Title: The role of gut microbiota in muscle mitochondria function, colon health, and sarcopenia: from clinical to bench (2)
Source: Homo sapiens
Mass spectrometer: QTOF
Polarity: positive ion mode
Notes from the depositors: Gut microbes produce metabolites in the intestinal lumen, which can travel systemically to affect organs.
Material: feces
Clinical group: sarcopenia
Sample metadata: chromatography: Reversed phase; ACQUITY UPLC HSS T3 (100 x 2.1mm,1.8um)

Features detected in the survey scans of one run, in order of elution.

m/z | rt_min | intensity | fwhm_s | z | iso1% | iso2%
992.6 | 5.65 | 5.4e2 | 2 | 1 | 71 | -
815.3 | 5.65 | 5.4e2 | 2 | 1 | 80 | -
992.9 | 5.65 | 5.4e2 | 3 | 1 | 71 | -
798.1 | 5.65 | 4.9e2 | 2 | - | - | -
797.7 | 5.66 | 6.6e2 | 2 | 1 | 70 | -
806.7 | 5.66 | 5.2e2 | 2 | 1 | 76 | -
807.7 | 5.66 | 4.8e2 | 2 | - | - | -
1014.9 | 5.66 | 4.0e2 | 2 | - | - | -
824.1 | 5.66 | 3.5e2 | 2 | - | - | -
1005.1 | 5.66 | 3.3e2 | 2 | - | - | -
1002.4 | 5.66 | 3.1e2 | 2 | - | - | -
427.3 | 5.67 | 8.2e2 | 5 | - | - | -
457.2 | 5.67 | 7.1e2 | 4 | - | - | -
444.3 | 5.67 | 6.7e2 | 11 | - | - | -
815.7 | 5.67 | 4.6e2 | 2 | - | - | -
407.1 | 5.67 | 4.0e2 | 2 | - | - | -
187.1 | 5.67 | 2.9e2 | 12 | - | - | -
596.4 | 5.67 | 5.5e2 | 17 | - | - | -
824.3 | 5.67 | 4.1e2 | 2 | - | - | -
549.3 | 5.68 | 1.2e3 | 10 | - | - | -
311.1 | 5.68 | 3.3e2 | 2 | - | - | -
448.3 | 5.69 | 4.8e2 | 18 | - | - | -
431.3 | 5.69 | 3.6e2 | 14 | - | - | -
579.4 | 5.70 | 5.6e2 | 7 | - | - | -
309.2 | 5.71 | 3.9e2 | 4 | - | - | -
397.2 | 5.71 | 3.5e2 | 3 | - | - | -
267.2 | 5.72 | 3.9e2 | 20 | - | - | -
550.3 | 5.72 | 3.8e2 | 9 | - | - | -
295.2 | 5.72 | 3.4e2 | 4 | - | - | -
383.3 | 5.72 | 6.4e2 | 2 | - | - | -
432.3 | 5.72 | 5.8e2 | 22 | - | - | -
347.2 | 5.73 | 2.6e2 | 3 | - | - | -
204.1 | 5.74 | 7.9e2 | 3 | - | - | -
281.2 | 5.74 | 2.8e2 | 3 | - | - | -
595.3 | 5.75 | 1.8e3 | 16 | - | - | -
643.3 | 5.75 | 3.4e2 | 8 | - | - | -
261.0 | 5.76 | 8.7e2 | 4 | - | - | -
295.2 | 5.76 | 3.6e2 | 2 | - | - | -
514.3 | 5.77 | 4.6e2 | 3 | - | - | -
361.3 | 5.77 | 4.1e2 | 3 | - | - | -
446.3 | 5.79 | 4.5e2 | 21 | - | - | -
318.2 | 5.79 | 4.2e2 | 34 | - | - | -
81.1 | 5.79 | 3.5e2 | 9 | - | - | -
244.2 | 5.80 | 1.5e3 | 3 | - | - | -
426.3 | 5.80 | 1.2e3 | 4 | - | - | -
420.2 | 5.80 | 5.8e2 | 10 | - | - | -
317.1 | 5.81 | 4.5e2 | 2 | - | - | -
504.3 | 5.81 | 3.7e2 | 3 | - | - | -
628.3 | 5.82 | 6.9e2 | 3 | - | - | -
227.2 | 5.82 | 6.8e2 | 14 | - | - | -
436.2 | 5.82 | 4.0e2 | 4 | - | - | -
95.1 | 5.82 | 3.3e2 | 14 | - | - | -
187.1 | 5.82 | 2.7e2 | 5 | - | - | -
452.2 | 5.82 | 3.5e2 | 7 | - | - | -
414.3 | 5.83 | 4.8e2 | 5 | - | - | -
382.2 | 5.84 | 1.1e3 | 3 | - | - | -
209.2 | 5.84 | 6.7e2 | 21 | - | - | -
428.3 | 5.84 | 5.2e2 | 3 | - | - | -
225.2 | 5.84 | 3.6e2 | 15 | - | - | -
275.2 | 5.85 | 4.8e2 | 3 | - | - | -
107.1 | 5.85 | 3.7e2 | 11 | - | - | -
451.2 | 5.86 | 1.3e3 | 9 | - | - | -
529.9 | 5.86 | 3.3e2 | 3 | - | - | -
81.1 | 5.86 | 3.3e2 | 6 | - | - | -
241.1 | 5.86 | 3.1e2 | 6 | - | - | -
309.2 | 5.87 | 4.5e2 | 11 | - | - | -
347.2 | 5.87 | 3.7e2 | 19 | - | - | -
265.2 | 5.87 | 7.7e2 | 13 | - | - | -
305.2 | 5.87 | 6.0e2 | 32 | - | - | -
339.0 | 5.87 | 5.8e2 | 38 | - | - | -
367.2 | 5.87 | 3.0e2 | 6 | - | - | -
353.2 | 5.88 | 6.5e2 | 4 | - | - | -
342.2 | 5.88 | 3.1e2 | 15 | - | - | -
378.2 | 5.88 | 3.1e2 | 3 | - | - | -
323.2 | 5.90 | 6.8e2 | 25 | - | - | -
143.0 | 5.90 | 6.6e2 | 46 | - | - | -
309.2 | 5.90 | 6.0e2 | 6 | - | - | -
360.2 | 5.90 | 4.2e2 | 28 | - | - | -
239.2 | 5.90 | 4.0e2 | 15 | - | - | -
108.0 | 5.90 | 3.1e2 | 9 | - | - | -
103.0 | 5.90 | 2.4e2 | 3 | - | - | -
163.1 | 5.91 | 7.8e2 | 38 | - | - | -
295.2 | 5.91 | 6.1e2 | 9 | - | - | -
130.2 | 5.91 | 3.2e2 | 20 | - | - | -
383.2 | 5.91 | 2.9e2 | 4 | - | - | -
307.2 | 5.92 | 4.5e2 | 32 | - | - | -
331.2 | 5.92 | 5.3e2 | 2 | - | - | -
365.2 | 5.92 | 4.3e2 | 35 | - | - | -
283.2 | 5.92 | 3.9e2 | 29 | - | - | -
223.2 | 5.92 | 3.7e2 | 6 | - | - | -
341.2 | 5.92 | 2.6e2 | 5 | - | - | -
353.2 | 5.93 | 4.1e2 | 5 | - | - | -
213.1 | 5.94 | 4.2e2 | 8 | - | - | -
516.4 | 5.94 | 3.6e2 | 3 | - | - | -
195.1 | 5.94 | 3.3e2 | 15 | - | - | -
265.2 | 5.95 | 8.4e2 | 14 | - | - | -
745.3 | 5.95 | 5.1e2 | 3 | - | - | -
633.3 | 5.95 | 4.4e2 | 3 | - | - | -
281.2 | 5.95 | 4.3e2 | 22 | - | - | -
349.2 | 5.95 | 4.1e2 | 35 | - | - | -
235.1 | 5.95 | 2.9e2 | 3 | - | - | -
743.3 | 5.96 | 1.5e3 | 4 | 1 | 40 | -
504.3 | 5.96 | 1.4e3 | 4 | 1 | 30 | -
611.3 | 5.96 | 8.9e2 | 5 | - | - | -
259.1 | 5.96 | 6.3e2 | 2 | - | - | -
263.2 | 5.96 | 4.9e2 | 30 | - | - | -
81.1 | 5.96 | 3.4e2 | 3 | - | - | -
295.2 | 5.97 | 7.8e2 | 4 | - | - | -
241.2 | 5.97 | 3.7e2 | 8 | - | - | -
127.1 | 5.97 | 2.8e2 | 6 | - | - | -
472.3 | 5.98 | 1.4e3 | 3 | 1 | 33 | -
453.1 | 5.98 | 1.4e3 | 3 | 1 | 26 | -
325.2 | 5.98 | 1.1e3 | 4 | - | - | -
504.4 | 5.98 | 1.1e3 | 3 | - | - | -
249.1 | 5.98 | 5.4e2 | 31 | - | - | -
455.1 | 5.98 | 5.2e2 | 2 | - | - | -
249.2 | 5.98 | 5.1e2 | 3 | - | - | -
108.0 | 5.98 | 3.7e2 | 11 | - | - | -
95.1 | 5.98 | 3.2e2 | 5 | - | - | -
267.2 | 5.99 | 5.3e2 | 15 | - | - | -
336.2 | 6.00 | 1.7e3 | 3 | 1 | 24 | -
331.2 | 6.00 | 7.1e2 | 3 | - | - | -
295.2 | 6.00 | 6.3e2 | 2 | - | - | -
358.2 | 6.00 | 5.2e2 | 2 | - | - | -
309.2 | 6.00 | 4.2e2 | 3 | - | - | -
279.2 | 6.00 | 3.5e2 | 20 | - | - | -
470.3 | 6.01 | 1.4e3 | 4 | 1 | 37 | -
314.7 | 6.01 | 5.3e2 | 3 | - | - | -
81.1 | 6.01 | 3.7e2 | 6 | - | - | -
207.1 | 6.01 | 3.2e2 | 9 | - | - | -
241.1 | 6.01 | 3.0e2 | 11 | - | - | -
293.2 | 6.03 | 2.8e2 | 6 | - | - | -
89.1 | 6.04 | 3.8e2 | 30 | - | - | -
421.2 | 6.05 | 1.3e3 | 3 | 1 | 27 | -
269.1 | 6.05 | 4.6e2 | 6 | - | - | -
275.2 | 6.06 | 5.6e2 | 2 | - | - | -
310.1 | 6.06 | 2.6e2 | 2 | - | - | -
467.2 | 6.06 | 5.1e2 | 3 | - | - | -
428.3 | 6.07 | 1.3e3 | 4 | 1 | 45 | -
100.0 | 6.07 | 3.1e2 | 23 | - | - | -
359.1 | 6.08 | 5.3e2 | 2 | - | - | -
83.0 | 6.08 | 2.9e2 | 8 | - | - | -
392.2 | 6.09 | 8.1e2 | 3 | - | - | -
159.0 | 6.09 | 4.9e2 | 54 | - | - | -
414.2 | 6.09 | 3.2e2 | 2 | - | - | -
381.3 | 6.11 | 5.8e2 | 7 | - | - | -
309.2 | 6.11 | 5.1e2 | 13 | - | - | -
389.2 | 6.11 | 3.8e2 | 2 | - | - | -
467.3 | 6.11 | 8.1e2 | 2 | - | - | -
223.2 | 6.11 | 3.9e2 | 17 | - | - | -
247.2 | 6.12 | 8.3e2 | 3 | - | - | -
241.2 | 6.12 | 4.1e2 | 6 | - | - | -
81.0 | 6.12 | 3.1e2 | 5 | - | - | -
596.4 | 6.12 | 3.1e2 | 4 | - | - | -
323.2 | 6.13 | 6.5e2 | 5 | - | - | -
105.0 | 6.13 | 6.1e2 | 55 | - | - | -
300.2 | 6.13 | 3.2e2 | 5 | - | - | -
325.2 | 6.13 | 3.0e2 | 4 | - | - | -
267.2 | 6.13 | 2.7e2 | 7 | - | - | -
279.2 | 6.14 | 3.1e2 | 3 | - | - | -
367.2 | 6.14 | 2.6e2 | 5 | - | - | -
334.2 | 6.16 | 6.9e2 | 6 | - | - | -
263.0 | 6.16 | 6.2e2 | 40 | - | - | -
328.2 | 6.16 | 3.3e2 | 12 | - | - | -
295.2 | 6.16 | 9.1e2 | 15 | - | - | -
335.2 | 6.16 | 5.7e2 | 24 | - | - | -
315.3 | 6.17 | 3.5e2 | 3 | - | - | -
293.2 | 6.17 | 3.4e2 | 6 | - | - | -
333.3 | 6.18 | 5.8e2 | 2 | - | - | -
394.3 | 6.18 | 5.4e2 | 4 | - | - | -
297.2 | 6.18 | 5.3e2 | 9 | - | - | -
351.2 | 6.18 | 4.1e2 | 24 | - | - | -
279.2 | 6.18 | 3.3e2 | 6 | - | - | -
353.2 | 6.18 | 2.3e2 | 2 | - | - | -
301.2 | 6.20 | 1.9e3 | 3 | 1 | 28 | -
412.3 | 6.21 | 4.0e2 | 4 | - | - | -
107.1 | 6.21 | 2.8e2 | 7 | - | - | -
222.2 | 6.21 | 9.8e2 | 6 | - | - | -
303.1 | 6.22 | 1.9e3 | 5 | - | - | -
243.1 | 6.22 | 1.8e3 | 5 | - | - | -
306.1 | 6.22 | 4.3e2 | 3 | - | - | -
414.3 | 6.22 | 3.9e2 | 5 | - | - | -
389.1 | 6.23 | 5.4e2 | 2 | - | - | -
385.1 | 6.23 | 5.2e2 | 5 | - | - | -
145.1 | 6.23 | 4.8e2 | 5 | - | - | -
287.1 | 6.23 | 4.4e2 | 3 | - | - | -
130.2 | 6.25 | 3.8e2 | 12 | - | - | -
430.3 | 6.26 | 1.2e3 | 6 | 1 | 26 | -
89.1 | 6.26 | 5.3e2 | 2 | - | - | -
529.9 | 6.26 | 3.3e2 | 4 | - | - | -
323.2 | 6.26 | 1.2e3 | 3 | - | - | -
535.3 | 6.26 | 3.3e2 | 11 | - | - | -
235.1 | 6.31 | 1.3e3 | 5 | - | - | -
463.1 | 6.31 | 8.5e2 | 3 | - | - | -
379.1 | 6.31 | 5.1e2 | 4 | - | - | -
178.1 | 6.31 | 2.9e2 | 4 | - | - | -
847.3 | 6.31 | 2.0e3 | 3 | 1 | 44 | 20
377.2 | 6.31 | 1.7e3 | 5 | 1 | 25 | -
192.1 | 6.31 | 1.5e3 | 5 | - | - | -
171.1 | 6.31 | 7.1e2 | 4 | - | - | -
191.1 | 6.31 | 3.6e2 | 4 | - | - | -
190.1 | 6.31 | 3.4e2 | 4 | - | - | -
180.1 | 6.32 | 5.1e2 | 6 | - | - | -
623.3 | 6.34 | 1.2e3 | 3 | - | - | -
601.3 | 6.35 | 1.1e3 | 3 | - | - | -
230.2 | 6.35 | 5.7e2 | 6 | - | - | -
130.2 | 6.35 | 2.8e2 | 7 | - | - | -
473.2 | 6.36 | 8.3e2 | 3 | - | - | -
376.2 | 6.37 | 1.3e3 | 3 | - | - | -
430.4 | 6.38 | 1.7e3 | 4 | 1 | 26 | -
414.3 | 6.38 | 9.4e2 | 5 | - | - | -
412.3 | 6.38 | 4.3e2 | 6 | - | - | -
187.1 | 6.38 | 3.4e2 | 4 | - | - | -
628.3 | 6.38 | 3.4e2 | 7 | - | - | -
430.3 | 6.40 | 1.4e3 | 9 | 1 | 32 | -
287.1 | 6.40 | 5.1e2 | 3 | - | - | -
431.3 | 6.40 | 4.4e2 | 8 | - | - | -
293.2 | 6.40 | 4.2e2 | 5 | - | - | -
241.0 | 6.40 | 3.9e2 | 14 | - | - | -
489.3 | 6.41 | 1.0e3 | 8 | - | - | -
265.2 | 6.41 | 2.8e2 | 4 | - | - | -
95.1 | 6.41 | 2.6e2 | 3 | - | - | -
351.2 | 6.41 | 5.8e2 | 10 | - | - | -
81.0 | 6.42 | 2.9e2 | 6 | - | - | -
281.2 | 6.43 | 3.1e2 | 4 | - | - | -
347.2 | 6.43 | 3.1e2 | 3 | - | - | -
492.4 | 6.44 | 4.1e2 | 6 | - | - | -
181.1 | 6.44 | 3.1e2 | 3 | - | - | -
305.2 | 6.45 | 4.4e2 | 15 | - | - | -
209.2 | 6.46 | 3.1e2 | 10 | - | - | -
529.9 | 6.46 | 2.9e2 | 12 | - | - | -
476.3 | 6.48 | 8.1e2 | 3 | - | - | -
426.3 | 6.48 | 6.8e2 | 4 | - | - | -
418.2 | 6.48 | 3.8e2 | 3 | - | - | -
365.2 | 6.48 | 3.5e2 | 16 | - | - | -
439.2 | 6.48 | 3.4e2 | 3 | - | - | -
290.3 | 6.48 | 2.8e2 | 3 | - | - | -
745.3 | 6.49 | 7.8e2 | 3 | - | - | -
323.2 | 6.49 | 5.8e2 | 36 | - | - | -
108.0 | 6.49 | 4.0e2 | 15 | - | - | -
267.2 | 6.49 | 2.6e2 | 5 | - | - | -
451.1 | 6.50 | 8.1e2 | 3 | - | - | -
471.1 | 6.50 | 5.8e2 | 2 | - | - | -
229.2 | 6.50 | 4.0e2 | 8 | - | - | -
89.1 | 6.50 | 3.9e2 | 19 | - | - | -
360.2 | 6.50 | 3.0e2 | 4 | - | - | -
263.2 | 6.51 | 4.9e2 | 40 | - | - | -
95.1 | 6.52 | 5.0e2 | 7 | - | - | -
241.1 | 6.53 | 4.5e2 | 31 | - | - | -
293.2 | 6.54 | 8.0e2 | 13 | - | - | -
265.2 | 6.55 | 4.4e2 | 42 | - | - | -
352.1 | 6.55 | 5.1e2 | 3 | - | - | -
309.2 | 6.55 | 4.4e2 | 14 | - | - | -
229.2 | 6.56 | 7.2e2 | 4 | - | - | -
109.1 | 6.56 | 3.4e2 | 13 | - | - | -
187.1 | 6.57 | 3.1e2 | 6 | - | - | -
420.2 | 6.58 | 8.9e2 | 4 | - | - | -
416.4 | 6.58 | 7.3e2 | 6 | - | - | -
339.0 | 6.58 | 6.7e2 | 17 | - | - | -
310.1 | 6.58 | 4.6e2 | 2 | - | - | -
412.3 | 6.59 | 1.7e3 | 3 | 1 | 30 | -
443.3 | 6.59 | 1.5e3 | 3 | - | - | -
411.2 | 6.59 | 7.6e2 | 3 | - | - | -
394.2 | 6.60 | 1.8e3 | 3 | 1 | 22 | -
486.3 | 6.60 | 8.2e2 | 3 | - | - | -
229.2 | 6.60 | 7.0e2 | 2 | - | - | -
432.1 | 6.60 | 2.8e2 | 2 | - | - | -
484.2 | 6.60 | 5.4e2 | 2 | - | - | -
485.2 | 6.60 | 4.6e2 | 2 | - | - | -
435.1 | 6.60 | 3.0e2 | 2 | - | - | -
313.2 | 6.62 | 7.2e2 | 7 | - | - | -
211.2 | 6.62 | 5.7e2 | 12 | - | - | -
81.1 | 6.62 | 4.6e2 | 11 | - | - | -
424.2 | 6.63 | 1.7e3 | 9 | - | - | -
353.2 | 6.63 | 1.4e3 | 8 | - | - | -
595.3 | 6.63 | 9.5e2 | 4 | - | - | -
445.3 | 6.63 | 5.7e2 | 2 | - | - | -
444.2 | 6.64 | 5.8e2 | 5 | - | - | -
235.1 | 6.65 | 1.7e3 | 3 | - | - | -
475.1 | 6.65 | 1.6e3 | 3 | 1 | 27 | -
477.1 | 6.65 | 7.0e2 | 2 | - | - | -
95.1 | 6.65 | 6.4e2 | 8 | - | - | -
175.1 | 6.65 | 5.2e2 | 12 | - | - | -
193.2 | 6.65 | 5.1e2 | 13 | - | - | -
180.1 | 6.65 | 4.7e2 | 3 | - | - | -
476.1 | 6.65 | 4.5e2 | 2 | - | - | -
178.1 | 6.65 | 3.6e2 | 2 | - | - | -
414.3 | 6.65 | 6.1e2 | 5 | - | - | -
283.2 | 6.65 | 4.1e2 | 12 | - | - | -
354.2 | 6.65 | 3.2e2 | 5 | - | - | -
533.4 | 6.67 | 6.7e2 | 3 | - | - | -
272.3 | 6.67 | 3.6e2 | 4 | - | - | -
426.3 | 6.70 | 1.2e3 | 3 | 1 | 35 | -
328.2 | 6.70 | 8.2e2 | 62 | - | - | -
421.2 | 6.70 | 6.8e2 | 3 | - | - | -
241.1 | 6.71 | 4.0e2 | 30 | - | - | -
364.1 | 6.71 | 3.8e2 | 3 | - | - | -
364.3 | 6.71 | 3.5e2 | 10 | - | - | -
295.2 | 6.74 | 1.1e3 | 35 | - | - | -
333.2 | 6.74 | 9.9e2 | 58 | - | - | -
275.3 | 6.74 | 4.3e2 | 3 | - | - | -
261.1 | 6.74 | 2.4e2 | 5 | - | - | -
335.2 | 6.75 | 6.5e2 | 33 | - | - | -
223.2 | 6.75 | 4.7e2 | 44 | - | - | -
307.2 | 6.75 | 4.6e2 | 57 | - | - | -
101.9 | 6.75 | 1.3e3 | 108 | - | - | -
365.2 | 6.75 | 3.5e2 | 8 | - | - | -
267.2 | 6.75 | 3.0e2 | 3 | - | - | -
257.0 | 6.78 | 1.8e3 | 99 | - | - | -
318.3 | 6.78 | 9.5e2 | 11 | - | - | -
472.3 | 6.78 | 8.7e2 | 4 | - | - | -
275.3 | 6.79 | 4.6e2 | 4 | - | - | -
283.2 | 6.79 | 3.2e2 | 5 | - | - | -
209.2 | 6.79 | 2.5e2 | 4 | - | - | -
237.2 | 6.80 | 2.7e2 | 8 | - | - | -
349.2 | 6.82 | 4.3e2 | 37 | - | - | -
347.2 | 6.83 | 2.3e2 | 2 | - | - | -
267.2 | 6.84 | 2.8e2 | 3 | - | - | -
97.1 | 6.87 | 4.9e2 | 4 | - | - | -
186.1 | 6.87 | 2.6e2 | 4 | - | - | -
291.2 | 6.88 | 1.5e3 | 4 | - | - | -
89.1 | 6.89 | 3.8e2 | 14 | - | - | -
130.1 | 6.89 | 3.5e2 | 11 | - | - | -
365.2 | 6.90 | 3.0e2 | 6 | - | - | -
301.2 | 6.91 | 3.5e2 | 2 | - | - | -
83.0 | 6.92 | 2.6e2 | 4 | - | - | -
727.3 | 6.93 | 6.1e2 | 3 | - | - | -
419.1 | 6.93 | 3.6e2 | 2 | - | - | -
277.2 | 6.94 | 4.5e2 | 23 | - | - | -
364.3 | 6.94 | 3.8e2 | 14 | - | - | -
443.2 | 6.96 | 6.8e2 | 3 | - | - | -
452.3 | 6.96 | 4.2e2 | 2 | - | - | -
95.1 | 6.97 | 3.0e2 | 7 | - | - | -
187.1 | 6.97 | 2.8e2 | 5 | - | - | -
305.2 | 6.98 | 4.1e2 | 23 | - | - | -
81.0 | 6.98 | 3.0e2 | 8 | - | - | -
147.1 | 6.99 | 8.7e2 | 3 | - | - | -
481.2 | 6.99 | 3.6e2 | 2 | - | - | -
193.1 | 7.00 | 5.7e2 | 3 | - | - | -
286.3 | 7.00 | 8.9e2 | 6 | - | - | -
388.1 | 7.00 | 5.7e2 | 3 | - | - | -
318.3 | 7.01 | 4.1e2 | 3 | - | - | -
499.3 | 7.02 | 4.7e2 | 3 | - | - | -
369.2 | 7.02 | 4.1e2 | 53 | - | - | -
89.1 | 7.03 | 3.4e2 | 8 | - | - | -
289.2 | 7.03 | 2.5e2 | 2 | - | - | -
535.3 | 7.04 | 1.1e3 | 57 | - | - | -
415.3 | 7.04 | 5.9e2 | 3 | - | - | -
455.3 | 7.04 | 4.6e2 | 2 | - | - | -
349.2 | 7.04 | 4.0e2 | 6 | - | - | -
159.0 | 7.05 | 4.6e2 | 36 | - | - | -
416.4 | 7.05 | 4.5e2 | 7 | - | - | -
365.2 | 7.05 | 2.5e2 | 4 | - | - | -
253.2 | 7.05 | 6.3e2 | 43 | - | - | -
286.3 | 7.09 | 4.5e2 | 6 | - | - | -
353.2 | 7.09 | 2.6e2 | 4 | - | - | -
295.2 | 7.09 | 9.6e2 | 13 | - | - | -
298.3 | 7.09 | 9.5e2 | 4 | - | - | -
349.2 | 7.09 | 3.8e2 | 11 | - | - | -
81.0 | 7.09 | 3.0e2 | 6 | - | - | -
189.1 | 7.10 | 1.2e3 | 3 | - | - | -
358.3 | 7.10 | 9.7e2 | 3 | - | - | -
280.3 | 7.10 | 3.4e2 | 2 | - | - | -
293.2 | 7.12 | 1.2e3 | 38 | - | - | -
311.2 | 7.12 | 6.2e2 | 41 | - | - | -
351.2 | 7.13 | 1.4e3 | 13 | - | - | -
346.3 | 7.13 | 8.6e2 | 41 | - | - | -
81.0 | 7.13 | 3.6e2 | 5 | - | - | -
255.2 | 7.13 | 3.5e2 | 38 | - | - | -
263.2 | 7.13 | 3.3e2 | 7 | - | - | -
447.3 | 7.14 | 1.2e3 | 3 | - | - | -
595.3 | 7.14 | 9.0e2 | 4 | 1 | 41 | -
407.3 | 7.14 | 1.2e3 | 3 | - | - | -
453.2 | 7.15 | 1.5e3 | 3 | - | - | -
419.1 | 7.15 | 1.5e3 | 3 | - | - | -
388.1 | 7.15 | 6.5e2 | 2 | - | - | -
421.1 | 7.15 | 3.7e2 | 2 | - | - | -
86.1 | 7.16 | 6.6e2 | 3 | - | - | -
310.3 | 7.16 | 3.4e2 | 3 | - | - | -
352.2 | 7.17 | 2.9e2 | 4 | - | - | -
492.3 | 7.19 | 3.9e2 | 2 | - | - | -
187.1 | 7.20 | 3.3e2 | 5 | - | - | -
195.1 | 7.20 | 3.3e2 | 3 | - | - | -
89.1 | 7.21 | 3.3e2 | 9 | - | - | -
391.3 | 7.22 | 1.3e3 | 3 | - | - | -
298.3 | 7.22 | 3.8e2 | 3 | - | - | -
417.3 | 7.23 | 1.3e3 | 8 | 1 | 32 | -
413.3 | 7.23 | 1.1e3 | 3 | - | - | -
457.3 | 7.23 | 5.9e2 | 4 | - | - | -
458.4 | 7.23 | 5.4e2 | 2 | - | - | -
237.2 | 7.24 | 2.6e2 | 11 | - | - | -
488.3 | 7.24 | 1.0e3 | 3 | - | - | -
430.3 | 7.24 | 8.4e2 | 4 | - | - | -
470.3 | 7.24 | 6.3e2 | 4 | - | - | -
376.2 | 7.26 | 1.2e3 | 2 | - | - | -
465.2 | 7.27 | 6.5e2 | 3 | - | - | -
258.3 | 7.28 | 5.0e2 | 5 | - | - | -
300.3 | 7.29 | 1.6e3 | 4 | - | - | -
443.3 | 7.29 | 9.2e2 | 3 | - | - | -
457.3 | 7.31 | 5.4e2 | 4 | - | - | -
